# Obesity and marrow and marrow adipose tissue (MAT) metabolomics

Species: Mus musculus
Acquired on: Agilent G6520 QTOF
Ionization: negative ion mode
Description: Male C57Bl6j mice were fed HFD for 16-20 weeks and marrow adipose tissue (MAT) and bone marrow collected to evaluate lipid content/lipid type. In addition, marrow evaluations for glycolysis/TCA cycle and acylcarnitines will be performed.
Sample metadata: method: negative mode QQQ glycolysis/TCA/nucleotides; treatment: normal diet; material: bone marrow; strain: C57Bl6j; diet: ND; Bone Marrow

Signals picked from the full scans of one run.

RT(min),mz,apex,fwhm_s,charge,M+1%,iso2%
12.69,262.952,1.5e3,19,-,-,-
12.69,260.884,1.3e3,10,-,-,-
12.69,280.238,1.0e3,68,-,-,-
12.71,412.034,3.4e3,10,1,19,-
12.71,529.070,1.0e3,11,-,-,-
12.74,507.084,1.4e3,12,-,-,-
12.74,376.813,1.4e3,23,-,-,-
12.74,270.836,1.4e3,15,-,-,-
12.76,376.121,2.6e3,12,-,-,-
12.76,272.832,2.1e3,76,-,-,-
12.76,196.903,1.8e3,24,-,-,-
12.76,294.878,1.3e3,11,-,-,-
12.76,904.479,1.2e3,12,2,61,-
12.77,118.971,1.9e3,70,-,-,-
12.77,125.018,1.7e3,29,-,-,-
12.77,274.826,1.5e3,37,-,-,-
12.77,200.891,1.4e3,22,-,-,-
12.77,394.777,1.3e3,6,-,-,-
12.77,122.969,1.0e3,33,-,-,-
12.79,262.875,2.8e3,72,-,-,-
12.79,188.940,2.7e3,26,-,-,-
12.79,181.967,2.2e3,4,-,-,-
12.79,198.897,2.2e3,31,-,-,-
12.79,286.917,2.1e3,15,-,-,-
12.79,256.860,1.9e3,24,-,-,-
12.79,318.849,1.8e3,10,-,-,-
12.79,244.908,1.6e3,40,-,-,-
12.79,204.967,1.6e3,21,-,-,-
12.79,338.806,1.5e3,34,-,-,-
12.79,151.027,1.3e3,13,-,-,-
12.79,310.873,1.3e3,15,-,-,-
12.79,360.848,1.3e3,48,-,-,-
12.79,262.949,1.2e3,14,-,-,-
12.79,246.898,1.1e3,18,-,-,-
12.79,258.852,1.1e3,12,-,-,-
12.79,264.870,1.1e3,31,-,-,-
12.79,135.037,1.1e3,32,-,-,-
12.81,182.045,2.9e3,10,-,-,-
12.81,302.886,2.2e3,19,-,-,-
12.81,320.838,1.9e3,24,-,-,-
12.81,903.471,1.9e3,9,2,67,-
12.81,238.906,1.8e3,13,-,-,-
12.82,312.841,1.0e3,12,-,-,-
12.84,198.019,1.7e3,12,-,-,-
12.84,394.770,1.5e3,17,-,-,-
12.84,400.786,1.2e3,15,-,-,-
12.84,330.797,1.0e3,11,-,-,-
12.86,216.865,1.9e3,62,-,-,-
12.87,214.870,2.5e3,84,-,-,-
12.89,318.857,1.8e3,7,-,-,-
12.89,262.954,1.4e3,7,-,-,-
12.91,172.959,2.6e3,96,-,-,-
12.91,336.811,2.3e3,86,-,-,-
12.91,378.807,1.1e3,22,-,-,-
12.91,396.766,1.1e3,23,-,-,-
12.92,392.153,1.2e3,15,-,-,-
12.92,412.741,1.2e3,28,-,-,-
12.94,354.780,1.8e3,23,-,-,-
12.94,384.810,1.3e3,42,-,-,-
12.94,312.847,1.2e3,21,-,-,-
12.96,623.350,1.3e3,13,-,-,-
12.97,280.848,1.8e3,19,-,-,-
12.97,286.915,1.4e3,8,-,-,-
12.97,304.779,1.0e3,8,-,-,-
12.99,465.170,4.0e3,9,1,21,-
12.99,254.879,1.6e3,11,-,-,-
12.99,474.731,1.3e3,15,-,-,-
12.99,256.866,1.2e3,8,-,-,-
12.99,458.748,1.2e3,16,-,-,-
13.00,221.062,2.5e3,7,-,-,-
13.00,276.852,1.5e3,24,-,-,-
13.00,416.762,1.1e3,16,-,-,-
13.02,362.106,2.6e3,18,1,25,-
13.02,270.839,1.7e3,6,-,-,-
13.02,286.920,1.4e3,24,-,-,-
13.04,270.844,1.4e3,16,-,-,-
13.05,320.842,1.4e3,20,-,-,-
13.05,455.089,1.4e3,50,-,-,-
13.05,180.942,1.2e3,19,-,-,-
13.07,545.063,4.7e3,11,1,16,-
13.07,509.086,4.7e3,11,1,18,-
13.07,569.106,3.8e3,11,1,24,-
13.07,583.018,2.0e3,12,1,24,-
13.07,436.082,1.7e3,40,-,-,-
13.07,392.783,1.3e3,26,-,-,-
13.07,438.082,1.3e3,50,-,-,-
13.07,400.787,1.3e3,7,-,-,-
13.07,487.284,1.2e3,54,-,-,-
13.09,561.037,4.3e3,12,1,29,52
13.09,221.064,1.6e3,10,-,-,-
13.09,620.991,1.3e3,13,-,-,-
13.09,618.994,1.2e3,12,-,-,-
13.10,585.079,4.2e3,12,1,21,15
13.10,238.909,1.7e3,18,-,-,-
13.10,461.952,1.5e3,11,-,-,-
13.10,416.032,1.2e3,13,-,-,-
13.12,540.058,2.4e3,14,-,-,-
13.12,421.073,1.6e3,51,-,-,-
13.12,598.992,1.2e3,12,-,-,-
13.14,526.071,1.6e3,12,-,-,-
13.15,450.753,1.0e3,12,-,-,-
13.17,286.809,1.0e3,18,-,-,-
13.19,416.765,1.6e3,13,-,-,-
13.19,99.008,1.6e3,61,-,-,-
13.19,434.783,1.0e3,25,-,-,-
13.20,212.876,1.6e3,55,-,-,-
13.20,342.830,1.6e3,7,-,-,-
13.20,286.916,1.1e3,31,-,-,-
13.22,621.337,4.2e3,15,1,38,21
13.24,291.010,1.3e3,8,-,-,-
13.24,278.917,1.2e3,8,-,-,-
13.25,253.053,4.1e3,13,-,-,-
13.25,328.816,1.1e3,12,-,-,-
13.25,142.021,1.1e3,21,-,-,-
13.27,376.822,1.4e3,25,-,-,-
13.27,456.757,1.0e3,48,-,-,-
13.29,291.007,1.2e3,6,-,-,-
13.30,294.877,1.5e3,30,-,-,-
13.30,312.845,1.4e3,16,-,-,-
13.32,334.819,2.0e3,42,-,-,-
13.32,238.908,1.6e3,5,-,-,-
13.32,280.846,1.6e3,14,-,-,-
13.32,400.119,1.0e3,14,-,-,-
13.34,378.137,5.2e3,16,1,23,12
13.34,596.325,1.3e3,13,1,53,-
13.35,236.917,2.3e3,50,-,-,-
13.35,338.806,1.3e3,44,-,-,-
13.37,643.325,1.4e3,11,-,-,-
13.37,428.714,1.2e3,11,-,-,-
13.37,455.086,1.1e3,7,-,-,-
13.39,595.323,4.0e3,13,-,-,-
13.39,318.861,2.5e3,28,-,-,-
13.39,619.324,1.7e3,14,1,38,-
13.39,288.124,1.3e3,12,-,-,-
13.39,437.271,1.3e3,14,-,-,-
13.39,412.744,1.1e3,32,-,-,-
13.39,402.784,1.1e3,33,-,-,-
13.40,416.774,1.7e3,8,-,-,-
13.40,238.912,1.6e3,8,-,-,-
13.40,400.789,1.5e3,21,-,-,-
13.40,326.851,1.5e3,52,-,-,-
13.42,392.790,1.5e3,23,-,-,-
13.42,310.857,1.4e3,40,-,-,-
13.42,426.718,1.3e3,27,-,-,-
13.44,114.982,1.8e3,69,-,-,-
13.44,270.840,1.6e3,19,-,-,-
13.44,119.035,1.1e3,24,-,-,-
13.45,278.923,1.6e3,23,-,-,-
13.45,286.809,1.3e3,43,-,-,-
13.45,304.778,1.1e3,16,-,-,-
13.45,296.871,1.1e3,11,-,-,-
13.45,492.696,1.0e3,9,-,-,-
13.47,132.946,2.5e3,47,-,-,-
13.47,220.941,2.5e3,54,-,-,-
13.47,262.953,1.1e3,19,-,-,-
13.49,254.883,1.8e3,26,-,-,-
13.49,252.894,1.3e3,30,-,-,-
13.49,328.823,1.1e3,14,-,-,-
13.49,256.877,1.0e3,11,-,-,-
13.50,334.825,2.0e3,16,-,-,-
13.50,450.756,1.1e3,10,-,-,-
13.50,360.845,1.1e3,13,-,-,-
13.50,296.874,1.1e3,10,-,-,-
13.52,342.828,1.9e3,21,-,-,-
13.52,134.941,1.4e3,8,-,-,-
13.54,236.863,5.0e3,26,-,-,-
13.54,238.910,1.6e3,5,-,-,-
13.54,292.827,1.3e3,16,-,-,-
13.54,238.862,1.3e3,17,-,-,-
13.55,410.751,1.7e3,14,-,-,-
13.55,514.731,1.1e3,24,-,-,-
13.57,260.882,2.1e3,88,-,-,-
13.57,280.846,1.9e3,38,-,-,-
13.57,432.736,1.6e3,21,-,-,-
13.57,376.824,1.5e3,15,-,-,-
13.57,394.781,1.4e3,32,-,-,-
13.57,428.719,1.3e3,5,-,-,-
13.57,362.740,1.1e3,42,-,-,-
13.60,92.929,5.5e3,8,-,-,-
13.60,94.926,3.2e3,5,-,-,-
13.62,130.088,5.5e3,13,-,-,-
13.62,279.235,5.1e3,356,1,18,-
13.62,132.031,4.6e3,4,-,-,-
13.62,125.017,4.3e3,4,-,-,-
13.62,337.210,3.9e3,7,-,-,-
13.62,265.150,3.5e3,8,-,-,-
13.62,135.033,2.9e3,4,-,-,-
13.62,126.007,2.2e3,4,-,-,-
13.62,198.897,1.8e3,14,-,-,-
13.62,180.069,1.7e3,6,-,-,-
13.62,311.173,1.3e3,5,-,-,-
13.62,154.063,1.1e3,6,-,-,-
13.62,200.891,1.0e3,8,-,-,-
13.63,164.073,2.0e3,8,-,-,-
13.63,188.940,1.6e3,29,-,-,-
13.63,274.826,1.3e3,12,-,-,-
13.63,122.969,1.3e3,29,-,-,-
13.65,168.991,1.1e3,25,-,-,-
13.68,346.771,1.1e3,35,-,-,-
13.68,484.684,1.1e3,30,-,-,-
13.70,110.900,5.0e3,86,-,-,-
13.70,290.801,1.5e3,68,-,-,-
13.70,394.774,1.3e3,6,-,-,-
13.70,247.044,1.3e3,29,-,-,-
13.70,384.811,1.2e3,31,-,-,-
13.72,278.849,4.0e3,91,-,-,-
13.72,288.804,2.3e3,88,-,-,-
13.72,354.781,1.7e3,47,-,-,-
13.72,392.787,1.5e3,25,-,-,-
13.72,426.715,1.4e3,7,-,-,-
13.72,532.687,1.2e3,24,-,-,-
13.72,476.721,1.2e3,24,-,-,-
13.73,270.838,1.4e3,10,-,-,-
13.73,232.840,1.2e3,25,-,-,-
13.75,296.821,2.2e3,68,-,-,-
13.75,334.819,2.1e3,33,-,-,-
13.75,370.755,1.5e3,10,-,-,-
13.75,412.740,1.1e3,26,-,-,-
13.77,154.917,1.8e3,24,-,-,-
13.77,492.698,1.4e3,30,-,-,-
13.78,490.701,1.6e3,46,-,-,-
13.78,426.719,1.6e3,25,-,-,-
13.78,112.897,1.5e3,29,-,-,-
13.80,416.765,2.1e3,24,-,-,-
13.80,474.726,1.7e3,28,-,-,-
13.80,472.728,1.4e3,47,-,-,-
13.80,612.639,1.1e3,28,-,-,-
13.82,342.829,2.2e3,33,-,-,-
13.82,318.857,1.9e3,13,-,-,-
13.82,230.843,1.8e3,90,-,-,-
13.82,326.854,1.4e3,10,-,-,-
13.82,550.659,1.0e3,30,-,-,-
13.83,352.785,2.9e3,29,-,-,-
13.83,418.760,1.3e3,14,-,-,-
13.83,188.937,1.1e3,8,-,-,-
13.85,276.856,2.5e3,62,-,-,-
13.85,304.778,1.4e3,30,-,-,-
13.85,306.774,1.0e3,57,-,-,-
13.87,222.888,1.8e3,30,-,-,-
13.87,408.754,1.3e3,22,-,-,-
13.87,414.764,1.2e3,22,-,-,-
13.88,358.805,2.1e3,11,-,-,-
13.88,132.944,2.0e3,33,-,-,-
13.88,400.786,1.5e3,13,-,-,-
13.88,428.715,1.2e3,29,-,-,-
13.88,456.758,1.2e3,25,-,-,-
13.88,464.765,1.0e3,14,-,-,-
13.88,596.670,1.0e3,20,-,-,-
13.90,138.943,3.2e3,36,-,-,-
13.90,249.978,1.3e3,45,-,-,-
13.90,276.993,1.2e3,13,-,-,-
13.90,444.688,1.0e3,18,-,-,-
13.92,239.036,2.7e3,14,-,-,-
13.92,350.788,2.2e3,31,-,-,-
13.92,432.744,1.5e3,16,-,-,-
13.92,398.793,1.2e3,23,-,-,-
13.92,538.705,1.2e3,38,-,-,-
13.92,548.661,1.1e3,16,-,-,-
13.92,554.682,1.1e3,23,-,-,-
13.92,480.743,1.0e3,31,-,-,-
13.93,312.795,1.5e3,26,-,-,-
13.95,154.919,2.7e3,14,-,-,-
13.95,368.758,2.2e3,33,-,-,-
13.95,238.863,1.8e3,23,-,-,-
13.95,292.828,1.6e3,27,-,-,-
13.95,434.747,1.1e3,14,-,-,-
13.95,156.913,1.1e3,30,-,-,-
13.97,294.824,4.5e3,31,-,-,-
13.97,410.747,2.1e3,27,-,-,-
13.97,326.850,1.4e3,33,-,-,-
13.97,370.758,1.4e3,18,-,-,-
13.97,60.994,1.3e3,39,-,-,-
13.98,310.797,2.0e3,31,-,-,-
13.98,564.634,1.1e3,8,-,-,-
13.98,366.762,1.1e3,20,-,-,-
14.00,286.811,1.3e3,18,-,-,-
14.02,418.761,1.2e3,18,-,-,-
14.02,228.849,1.1e3,36,-,-,-
14.18,350.790,1.1e3,7,-,-,-
14.25,334.817,1.2e3,7,-,-,-
14.30,116.973,1.6e3,9,-,-,-
14.35,258.040,1.7e3,11,-,-,-
14.36,429.060,3.7e3,13,1,16,-
14.36,350.788,1.0e3,16,-,-,-
14.43,247.044,1.2e3,52,-,-,-
14.48,169.048,1.2e3,22,-,-,-
14.48,196.919,1.2e3,13,-,-,-
14.48,587.126,1.1e3,15,-,-,-
14.48,220.960,1.1e3,15,-,-,-
14.48,180.949,1.0e3,20,-,-,-
14.53,220.034,1.6e3,18,-,-,-
14.60,96.970,2.5e3,19,-,-,-
14.61,182.060,4.9e3,22,1,9,-
14.61,218.037,4.1e3,19,-,-,-
14.61,122.986,3.6e3,19,-,-,-
14.61,78.960,1.9e3,23,-,-,-
14.61,244.062,1.8e3,18,-,-,-
14.61,196.921,1.3e3,14,-,-,-
14.61,204.989,1.1e3,5,-,-,-
14.68,527.104,2.0e3,10,-,-,-
14.68,601.034,1.3e3,23,1,39,-
14.68,585.060,1.1e3,25,-,-,-
14.70,565.057,1.6e3,15,-,-,-
14.70,603.020,1.3e3,9,-,-,-
14.70,587.048,1.2e3,18,-,-,-
14.76,350.043,1.3e3,26,-,-,-
14.78,381.991,5.5e3,29,-,-,-
14.78,366.017,4.5e3,32,-,-,-
14.78,673.102,3.4e3,20,1,29,28
14.78,635.146,3.3e3,20,-,-,-
14.78,483.012,3.2e3,13,1,18,-
14.78,711.058,2.3e3,22,1,29,38
14.78,439.949,2.3e3,32,-,-,-
14.78,527.100,1.8e3,24,-,-,-
14.78,727.032,1.8e3,21,1,28,42
14.78,441.943,1.7e3,35,-,-,-
14.78,279.235,1.6e3,56,-,-,-
14.78,288.068,1.4e3,23,-,-,-
14.78,790.096,1.4e3,13,1,37,-
14.78,383.987,1.3e3,23,-,-,-
14.78,457.919,1.2e3,32,-,-,-
14.78,786.984,1.1e3,21,-,-,-
14.78,603.027,1.1e3,15,-,-,-
14.78,549.084,1.1e3,17,-,-,-
14.78,511.128,1.0e3,25,-,-,-
14.78,690.079,1.0e3,24,-,-,-
14.78,388.006,1.0e3,14,-,-,-
14.78,556.945,1.0e3,12,-,-,-
14.80,289.117,1.6e3,12,-,-,-
14.80,467.037,1.4e3,14,-,-,-
14.80,540.971,1.0e3,16,-,-,-
14.83,487.285,1.3e3,32,-,-,-
14.83,520.976,1.2e3,15,-,-,-
14.83,459.946,1.1e3,13,-,-,-
14.85,491.901,1.3e3,36,-,-,-
14.86,518.990,1.2e3,14,-,-,-
14.90,403.986,4.2e3,31,1,16,-
14.90,272.091,3.8e3,30,-,-,-
14.90,689.076,3.4e3,21,-,-,-
14.90,455.924,1.8e3,23,-,-,-
14.90,386.020,1.7e3,33,-,-,-
14.90,653.117,1.6e3,21,-,-,-
14.90,695.084,1.2e3,27,1,32,-
14.90,330.060,1.2e3,29,-,-,-
14.90,691.074,1.1e3,22,-,-,-
14.90,565.060,1.1e3,9,-,-,-
14.90,244.062,1.0e3,5,-,-,-
14.91,461.941,1.6e3,32,-,-,-
14.96,475.926,1.7e3,42,-,-,-
14.98,477.918,2.1e3,37,-,-,-
14.98,423.974,1.2e3,31,-,-,-
15.08,493.894,1.5e3,37,-,-,-
15.09,284.269,1.9e3,20,-,-,-
15.14,329.064,1.4e3,17,-,-,-
15.26,278.849,1.1e3,40,-,-,-
15.34,236.863,2.4e3,35,-,-,-
15.43,644.320,1.4e3,12,2,83,-
15.56,640.142,3.6e3,6,1,34,-
15.56,222.017,3.4e3,8,-,-,-
15.56,217.988,3.3e3,16,-,-,-
15.56,376.947,3.1e3,15,-,-,-
15.56,485.054,2.9e3,11,-,-,-
15.56,237.990,2.8e3,10,-,-,-
15.56,199.968,2.5e3,18,-,-,-
15.56,257.938,2.1e3,30,-,-,-
15.56,284.267,1.7e3,7,-,-,-
15.56,452.872,1.5e3,18,-,-,-
15.56,557.918,1.5e3,11,-,-,-
15.56,173.007,1.5e3,18,-,-,-
15.56,507.036,1.4e3,17,-,-,-
15.56,450.879,1.3e3,17,-,-,-
15.56,309.861,1.2e3,25,-,-,-
15.56,275.944,1.2e3,22,-,-,-
15.56,235.928,1.2e3,24,-,-,-
15.56,571.896,1.2e3,12,-,-,-
15.56,434.908,1.1e3,17,-,-,-
15.56,333.907,1.1e3,15,-,-,-
15.57,460.008,5.2e3,10,-,-,-
15.57,177.969,3.8e3,16,-,-,-
15.57,444.034,3.4e3,11,-,-,-
15.57,392.921,3.1e3,16,-,-,-
15.57,161.994,2.9e3,12,-,-,-
15.57,660.965,2.6e3,10,-,-,-
15.57,555.923,2.6e3,11,-,-,-
15.57,215.942,2.4e3,20,-,-,-
15.57,378.938,2.1e3,15,-,-,-
15.57,394.915,2.1e3,13,-,-,-
15.57,466.016,2.0e3,9,-,-,-
15.57,644.991,1.8e3,10,-,-,-
15.57,623.009,1.5e3,10,-,-,-
15.57,469.081,1.5e3,15,-,-,-
15.57,676.939,1.5e3,10,-,-,-
15.57,360.974,1.1e3,15,-,-,-
15.57,279.917,1.0e3,13,-,-,-
15.57,539.951,1.0e3,15,-,-,-
15.57,839.940,1.0e3,10,-,-,-
15.59,241.962,1.1e3,11,-,-,-
15.62,638.983,1.9e3,8,-,-,-
15.62,219.978,1.1e3,11,-,-,-
15.62,304.018,1.0e3,10,-,-,-
